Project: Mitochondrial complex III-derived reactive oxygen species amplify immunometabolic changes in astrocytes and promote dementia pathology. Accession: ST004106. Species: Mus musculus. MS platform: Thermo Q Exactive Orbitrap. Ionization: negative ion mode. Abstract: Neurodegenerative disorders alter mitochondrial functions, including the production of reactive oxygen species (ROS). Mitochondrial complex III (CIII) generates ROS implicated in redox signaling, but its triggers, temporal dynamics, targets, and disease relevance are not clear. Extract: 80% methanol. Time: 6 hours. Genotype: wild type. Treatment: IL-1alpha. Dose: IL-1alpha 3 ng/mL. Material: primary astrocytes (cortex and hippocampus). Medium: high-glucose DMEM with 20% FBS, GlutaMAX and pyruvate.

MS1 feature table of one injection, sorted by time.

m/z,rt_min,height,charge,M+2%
174.041,16.43,2.3e4,-,-
375.053,16.47,2.5e4,-,-
181.062,16.49,2.3e4,-,-
156.912,16.51,1.4e5,-,-
158.910,16.51,7.2e4,-,-
253.924,16.56,2.5e4,-,-
187.120,16.58,7.8e4,-,-
176.944,16.58,3.1e4,-,-
348.911,16.58,2.4e4,-,-
270.102,16.60,1.1e5,-,-
200.961,16.60,2.3e4,-,-
134.025,16.64,2.9e4,-,-
179.035,16.64,2.8e4,-,-
434.864,16.64,2.8e4,-,-
178.978,16.64,2.6e4,-,-
408.890,16.71,8.6e4,-,-
304.067,16.71,4.1e4,-,-
178.884,16.71,2.6e4,-,-
132.900,16.71,2.5e4,-,-
286.057,16.71,2.5e4,-,-
185.057,16.71,2.2e4,-,-
432.861,16.73,3.6e4,-,-
145.025,16.75,2.3e4,-,-
136.891,16.77,1.3e5,-,-
135.895,16.77,5.0e4,-,-
166.054,16.77,2.6e4,-,-
171.041,16.77,2.3e4,-,-
275.872,16.80,2.7e4,-,-
281.480,16.80,2.3e4,-,-
156.912,16.82,1.2e5,-,-
162.031,16.82,2.9e4,-,-
196.061,16.84,2.4e4,-,-
181.072,16.84,2.4e4,-,-
274.872,16.86,1.2e5,-,-
216.853,16.86,4.9e4,-,-
216.051,16.86,3.0e4,-,-
419.987,16.88,2.6e5,1,-
240.051,16.88,1.9e5,1,-
440.021,16.88,1.2e5,1,-
418.039,16.88,1.1e5,-,-
